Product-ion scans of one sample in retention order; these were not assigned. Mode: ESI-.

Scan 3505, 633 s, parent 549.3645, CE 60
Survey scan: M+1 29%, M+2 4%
59.012   770
81.990   703
302.043   802
387.984   1000
540.409   808

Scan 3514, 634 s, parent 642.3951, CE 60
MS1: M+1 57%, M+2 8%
53.029   44
90.882   55
99.925   1000
104.117   51
108.025   50
339.409   53
366.711   49
370.090   57

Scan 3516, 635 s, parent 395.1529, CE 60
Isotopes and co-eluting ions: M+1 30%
99.924   817
100.932   136
115.919   1000
135.970   91
241.066   88

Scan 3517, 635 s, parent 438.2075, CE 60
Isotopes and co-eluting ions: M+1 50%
61.987   81
99.924   1000
115.920   90
157.164   60
198.146   70
312.759   69
411.938   83

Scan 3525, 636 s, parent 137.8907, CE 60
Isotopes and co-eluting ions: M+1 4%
54.055   24
69.896   24
93.033   157
99.925   1000
100.925   340
101.923   47
137.891   125

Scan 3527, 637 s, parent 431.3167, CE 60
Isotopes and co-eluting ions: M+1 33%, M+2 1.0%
99.925   116
107.049   1000
122.036   138
135.044   719
236.959   112
268.265   117

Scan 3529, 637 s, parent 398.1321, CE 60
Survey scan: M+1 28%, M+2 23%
85.875   72
99.924   1000
118.899   503
144.918   101
234.754   86
337.960   81

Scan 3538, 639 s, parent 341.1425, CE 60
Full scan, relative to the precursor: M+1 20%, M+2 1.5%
99.924   909
100.932   60
111.092   48
115.920   124
116.927   1000
123.132   50
123.915   48
279.105   50

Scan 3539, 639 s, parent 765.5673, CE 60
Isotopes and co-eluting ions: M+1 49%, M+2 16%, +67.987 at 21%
69.904   932
83.900   771
86.082   742
170.054   974
524.745   1000
544.689   996

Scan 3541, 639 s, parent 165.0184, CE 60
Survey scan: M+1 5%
61.987   1000
70.646   787
90.268   854
92.341   833
107.182   825
107.774   855

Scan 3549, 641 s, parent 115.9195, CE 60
97.930   12
99.924   1000
100.924   52
115.919   95

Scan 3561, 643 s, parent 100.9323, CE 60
99.924   1000
100.925   93
100.932   84
100.959   16

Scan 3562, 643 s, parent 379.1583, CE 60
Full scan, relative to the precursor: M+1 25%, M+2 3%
99.924   1000
100.925   46
100.932   50
115.919   174
116.927   859
117.927   31
246.913   21
266.908   23

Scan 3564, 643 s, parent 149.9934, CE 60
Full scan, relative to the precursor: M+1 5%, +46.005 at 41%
51.175   81
75.485   97
76.110   103
82.152   118
118.898   1000
128.254   98

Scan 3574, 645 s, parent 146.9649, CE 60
61.987   1000

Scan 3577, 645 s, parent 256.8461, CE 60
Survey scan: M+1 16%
61.987   100
99.924   1000
116.927   951
153.824   81

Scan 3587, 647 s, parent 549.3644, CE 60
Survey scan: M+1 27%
60.907   753
156.817   993
211.953   872
270.970   1000

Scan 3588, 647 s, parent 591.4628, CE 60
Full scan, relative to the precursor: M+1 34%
50.868   670
51.360   660
52.029   642
83.322   707
86.553   894
92.342   1000
102.337   718
108.046   751
117.200   768
233.400   828
268.467   902
549.125   869

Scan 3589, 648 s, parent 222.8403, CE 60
61.843   65
61.987   63
67.199   67
82.662   65
94.863   62
99.924   1000
105.627   79
137.352   71
150.683   78
174.436   68

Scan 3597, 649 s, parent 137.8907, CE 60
68.884   51
90.896   53
93.033   455
99.924   1000
100.925   460
101.922   124
137.891   106

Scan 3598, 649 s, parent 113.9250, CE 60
97.930   1000
113.925   199

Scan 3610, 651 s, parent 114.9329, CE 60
97.930   51
99.924   1000

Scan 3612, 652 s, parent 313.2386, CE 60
59.012   470
61.086   62
99.924   463
100.924   57
100.932   439
106.092   89
115.919   1000
116.920   117
116.927   83
225.224   69
293.331   63
295.957   70

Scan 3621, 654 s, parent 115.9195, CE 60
99.924   1000
100.924   64
115.919   104

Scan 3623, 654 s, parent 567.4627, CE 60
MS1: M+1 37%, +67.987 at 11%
61.987   1000
67.190   567
76.929   573
77.151   621
88.446   563
89.075   632
90.504   741
90.799   721
92.340   750
134.546   658
349.636   639

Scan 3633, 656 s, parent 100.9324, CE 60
99.924   1000
100.925   92
100.932   85
100.960   20

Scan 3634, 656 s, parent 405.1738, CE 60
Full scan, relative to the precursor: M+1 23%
69.071   132
76.980   143
92.902   168
99.925   1000
106.008   156
116.927   346
166.940   135

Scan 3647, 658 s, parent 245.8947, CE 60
52.935   42
61.987   1000
85.065   46
99.924   59
115.920   53
162.897   52
195.230   51

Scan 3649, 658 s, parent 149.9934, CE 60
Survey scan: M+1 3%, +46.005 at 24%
90.112   164
90.118   202
118.899   1000
146.062   182

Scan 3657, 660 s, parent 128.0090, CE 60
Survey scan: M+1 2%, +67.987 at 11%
56.610   599
75.608   653
76.879   839
92.343   928
99.924   1000

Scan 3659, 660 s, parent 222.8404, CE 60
53.314   54
61.987   49
65.691   42
99.925   1000
100.925   66
126.803   57
145.629   58

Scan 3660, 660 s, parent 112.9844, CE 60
82.157   11
92.346   10
97.930   1000

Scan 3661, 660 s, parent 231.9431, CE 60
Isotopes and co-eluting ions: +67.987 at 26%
58.992   23
61.987   1000
88.112   27
99.924   47
100.048   27
101.932   35
126.870   28
137.875   28

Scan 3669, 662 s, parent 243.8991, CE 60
61.987   1000
86.444   12
92.343   13
97.354   12
99.924   17
135.571   10
165.951   11
239.357   12

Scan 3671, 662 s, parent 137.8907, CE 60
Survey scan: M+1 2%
65.038   21
84.979   16
93.033   125
99.924   1000
100.925   302
101.923   191
121.934   17
128.092   16
137.891   125

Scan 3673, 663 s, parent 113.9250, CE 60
97.930   1000
113.925   206

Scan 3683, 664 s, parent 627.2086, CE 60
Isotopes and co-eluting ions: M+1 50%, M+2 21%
61.987   82
73.957   14
97.930   22
99.924   1000
107.135   14
353.966   17
506.335   15
508.534   17

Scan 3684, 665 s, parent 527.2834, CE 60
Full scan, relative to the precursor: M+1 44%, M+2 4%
61.987   49
74.044   38
96.999   38
99.924   475
100.926   45
100.932   280
115.919   1000
116.877   41
116.927   104

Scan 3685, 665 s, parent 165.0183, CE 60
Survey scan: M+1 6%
55.218   404
61.987   1000
82.242   516
84.723   414
89.924   901
92.342   644
100.002   479
131.390   453
131.528   489

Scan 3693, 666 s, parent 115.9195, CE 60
99.924   1000
100.924   76
115.919   117

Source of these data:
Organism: Rattus norvegicus
MS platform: Thermo Q Exactive Orbitrap
Health: healthy control
Treatment: normal saline (control)
Material: feces
Run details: concentration: 0.90%; duration: 2 weeks
Title: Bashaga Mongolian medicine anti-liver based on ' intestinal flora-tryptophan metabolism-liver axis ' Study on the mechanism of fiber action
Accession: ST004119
